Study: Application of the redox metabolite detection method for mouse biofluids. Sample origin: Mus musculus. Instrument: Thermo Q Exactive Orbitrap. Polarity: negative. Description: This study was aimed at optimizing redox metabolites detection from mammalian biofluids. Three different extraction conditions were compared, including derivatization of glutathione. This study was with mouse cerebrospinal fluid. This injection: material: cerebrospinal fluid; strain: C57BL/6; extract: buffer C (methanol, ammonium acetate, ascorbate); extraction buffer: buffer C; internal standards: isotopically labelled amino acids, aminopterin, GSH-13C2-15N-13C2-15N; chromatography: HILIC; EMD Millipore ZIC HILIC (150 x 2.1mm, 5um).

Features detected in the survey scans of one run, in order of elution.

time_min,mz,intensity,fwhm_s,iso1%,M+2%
0.13,125.098,2.6e4,12,-,-
0.16,237.129,9.1e4,5,-,-
0.16,283.260,2.9e4,4,-,-
0.18,135.031,2.1e5,8,-,-
0.18,73.030,6.9e4,57,-,-
0.18,220.148,3.6e4,6,-,-
0.21,128.036,1.2e5,18,-,-
0.21,114.937,5.5e4,8,-,-
0.21,277.146,2.8e4,6,-,-
0.21,232.926,2.8e4,11,-,-
0.21,153.093,2.7e4,54,-,-
0.21,221.184,2.3e4,14,-,-
0.23,267.144,2.4e4,5,-,-
0.23,76.970,2.0e5,6,-,-
0.23,135.946,1.2e5,98,-,-
0.23,316.892,2.2e4,17,-,-
0.25,255.246,5.5e4,9,-,-
0.26,96.978,9.5e4,39,-,-
0.28,255.228,8.0e4,12,-,-
0.28,117.020,1.3e5,29,-,-
0.28,312.916,2.9e4,8,-,-
0.28,138.057,2.6e4,21,-,-
0.28,257.925,2.3e4,41,-,-
0.31,394.967,4.1e4,12,-,-
0.33,121.030,2.5e5,9,-,-
0.33,100.986,2.0e5,9,-,-
0.33,89.025,1.9e5,5,-,-
0.36,268.925,2.1e4,12,-,-
0.38,272.884,5.4e4,20,-,-
0.38,94.977,2.5e4,9,-,-
0.38,219.940,2.0e4,14,-,-
0.41,244.986,3.8e4,77,-,-
0.41,213.016,3.0e4,134,-,-
0.41,259.955,2.0e4,6,-,-
0.43,135.030,2.2e5,9,-,-
0.43,305.213,4.1e4,18,-,-
0.43,207.140,3.2e4,126,-,-
0.43,211.134,2.6e4,38,-,-
0.46,89.025,2.5e5,21,-,-
0.46,80.965,1.2e5,21,-,-
